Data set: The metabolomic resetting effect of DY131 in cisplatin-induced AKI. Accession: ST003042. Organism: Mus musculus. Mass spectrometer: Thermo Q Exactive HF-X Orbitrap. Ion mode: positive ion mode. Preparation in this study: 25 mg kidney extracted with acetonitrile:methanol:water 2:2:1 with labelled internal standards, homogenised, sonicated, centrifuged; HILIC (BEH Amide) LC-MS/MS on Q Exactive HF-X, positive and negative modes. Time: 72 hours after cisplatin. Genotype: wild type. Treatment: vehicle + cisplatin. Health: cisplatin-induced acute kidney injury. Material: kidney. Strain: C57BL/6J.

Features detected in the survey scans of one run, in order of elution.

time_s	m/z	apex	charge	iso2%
343	157.1	1.2e5	-	-
343	191.1	6.7e4	-	-
343	189.1	6.5e4	-	-
343	162.9	4.5e4	-	-
343	298.8	3.6e4	-	-
344	165.1	4.0e5	-	-
344	188.1	9.0e4	-	-
344	236.1	5.3e4	-	-
344	200.0	1.4e4	-	-
345	222.1	4.1e5	-	-
345	158.1	7.7e4	-	-
345	225.2	3.5e4	-	-
345	142.1	2.2e4	-	-
345	201.0	2.1e4	-	-
346	89.1	5.9e4	-	-
346	310.1	5.3e4	-	-
346	199.0	4.9e4	-	-
346	237.2	3.8e4	-	-
347	229.2	2.2e5	-	-
347	241.2	1.3e5	-	-
347	270.2	8.7e4	-	-
347	129.1	5.0e4	-	-
347	293.1	2.6e4	-	-
347	308.2	1.6e4	-	-
348	115.1	4.2e4	-	-
348	197.1	4.2e4	-	-
348	290.2	2.8e4	-	-
349	217.1	1.9e5	-	-
349	150.0	3.2e4	-	-
349	325.1	2.7e4	-	-
349	238.2	2.0e4	-	-
349	193.0	1.7e4	-	-
349	307.0	1.3e4	-	-
350	268.1	2.4e5	1	-
350	166.1	7.3e4	-	-
350	306.0	2.9e4	-	-
350	333.2	2.6e4	-	-
350	346.2	1.5e4	-	-
351	196.1	2.7e4	-	-
351	213.0	2.5e4	-	-
351	282.1	1.9e4	-	-
352	159.2	1.4e5	-	-
352	257.1	1.1e5	-	-
353	84.1	2.9e5	-	-
353	169.3	2.0e5	-	-
353	419.3	2.7e4	-	-
353	107.1	1.8e4	-	-
353	228.1	1.7e5	-	-
353	100.1	1.2e5	-	-
353	267.1	7.8e4	-	-
353	179.0	2.2e4	-	-
353	212.2	1.9e4	-	-
354	117.1	2.3e5	-	-
354	200.1	1.6e5	-	-
354	74.1	3.0e4	-	-
354	348.0	1.6e4	-	-
354	610.2	1.3e4	-	-
355	132.9	8.0e4	-	-
355	95.1	7.4e4	-	-
355	145.1	6.3e4	-	-
355	292.0	3.1e4	-	-
356	148.0	3.5e5	-	-
356	97.1	2.4e5	-	-
356	141.1	2.2e5	-	-
356	83.1	1.8e5	-	-
356	256.1	1.8e5	-	-
356	241.2	1.4e5	-	-
356	124.1	1.2e5	-	-
356	143.1	1.1e5	-	-
356	168.1	1.1e5	-	-
356	207.1	6.9e4	-	-
356	113.1	6.5e4	-	-
356	216.1	6.4e4	-	-
356	237.2	5.2e4	-	-
356	108.1	4.8e4	-	-
356	327.2	1.2e4	-	-
357	225.2	3.8e4	-	-
358	87.1	2.1e5	-	-
358	101.1	1.5e5	-	-
358	115.1	4.0e4	-	-
358	209.2	3.5e4	-	-
358	197.1	1.9e4	-	-
358	417.2	1.8e4	-	-
358	280.2	1.5e4	-	-
359	176.1	8.4e4	-	-
359	242.1	4.6e4	-	-
359	211.0	3.4e4	-	-
359	219.1	2.4e4	-	-
359	221.1	1.4e4	-	-
360	256.2	1.1e5	-	-
360	178.1	6.1e4	-	-
360	94.1	5.0e4	-	-
361	112.1	2.4e5	-	-
361	129.1	2.4e5	-	-
361	105.1	1.0e5	-	-
361	200.1	7.2e4	-	-
361	233.9	2.7e4	-	-
361	432.2	2.1e4	-	-
361	407.2	1.5e4	-	-
362	344.2	2.7e5	-	-
362	87.1	2.6e5	-	-
362	190.1	2.5e5	-	-
362	182.1	1.7e5	1	-
362	189.1	7.1e4	-	-
362	163.1	6.0e4	-	-
362	288.2	5.4e4	-	-
362	142.1	3.0e4	-	-
363	125.1	1.0e5	-	-
363	98.1	7.9e4	-	-
363	296.0	1.4e4	-	-
364	157.1	2.4e5	-	-
364	92.0	1.8e5	-	-
364	289.2	1.1e5	-	-
364	375.1	8.9e4	-	-
364	96.0	7.8e4	-	-
364	223.0	7.6e4	-	-
364	113.0	6.8e4	-	-
364	337.1	6.7e4	-	-
364	273.1	6.6e4	-	-
364	236.1	4.7e4	-	-
364	81.0	4.6e4	-	-
364	402.1	3.9e4	-	-
364	212.2	2.9e4	-	-
364	335.1	2.7e4	-	-
364	207.2	1.6e4	-	-
365	346.2	3.1e5	-	-
365	128.1	2.6e5	-	-
365	194.2	5.1e4	-	-
365	259.1	4.8e4	-	-
366	469.1	3.1e5	-	-
366	215.1	1.2e5	-	-
366	243.1	1.0e5	-	-
367	99.0	3.9e5	-	-
367	131.1	1.6e5	-	-
367	226.2	9.1e4	-	-
367	431.1	6.5e4	-	-
367	359.1	4.7e4	-	-
368	144.0	1.4e5	-	-
368	241.2	1.3e5	-	-
370	158.0	3.9e5	-	-
370	541.0	1.9e5	-	-
371	203.0	1.8e5	-	-
372	438.9	3.1e5	-	-
372	75.0	7.1e4	-	-
373	340.9	3.0e5	-	-
374	161.5	3.5e5	-	-
375	246.0	1.7e5	-	-
376	261.1	3.8e5	-	-
376	85.1	8.0e4	-	-
377	204.1	2.9e5	-	-
377	233.1	1.4e5	-	-
377	198.1	1.4e5	-	-
377	241.1	1.4e5	-	-
377	330.2	1.0e5	-	-
377	344.0	7.2e4	-	-
377	236.1	4.8e4	-	-
378	208.2	2.7e5	-	-
378	245.1	1.6e5	-	-
378	74.0	9.0e4	-	-
378	382.2	6.5e4	-	-
378	109.1	5.6e4	-	-
379	108.1	2.0e5	-	-
379	126.1	1.6e5	-	-
379	213.1	1.1e5	-	-
379	260.1	7.6e4	-	-
380	141.1	1.9e5	-	-
380	97.1	1.2e5	-	-
380	288.1	8.4e4	-	-
380	127.1	7.6e4	-	-
381	175.1	2.8e5	-	-
381	165.0	2.1e5	-	-
381	234.1	5.3e4	-	-
381	140.1	5.3e4	-	-
381	209.2	3.5e4	-	-
381	161.0	2.9e4	-	-
382	87.1	2.1e5	-	-
382	199.1	1.6e5	-	-
382	273.0	9.3e4	-	-
382	177.1	7.4e4	-	-
382	274.2	4.3e4	-	-
382	80.0	3.9e4	-	-
382	183.1	3.9e4	-	-
382	83.1	3.3e5	-	-
383	197.1	1.6e5	-	-
383	380.2	1.1e5	-	-
383	143.1	8.5e4	-	-
383	96.0	8.1e4	-	-
383	267.1	5.0e4	-	-
383	237.2	4.9e4	-	-
383	212.1	4.8e4	-	-
383	253.1	3.1e4	-	-
383	289.1	2.2e4	-	-
384	76.0	3.2e5	-	-
384	244.1	3.1e5	-	-
384	367.1	1.8e5	-	-
384	243.1	1.1e5	-	-
384	139.1	7.4e4	-	-
384	119.1	6.7e4	-	-
384	446.1	2.9e4	-	-
384	328.2	2.4e4	-	-
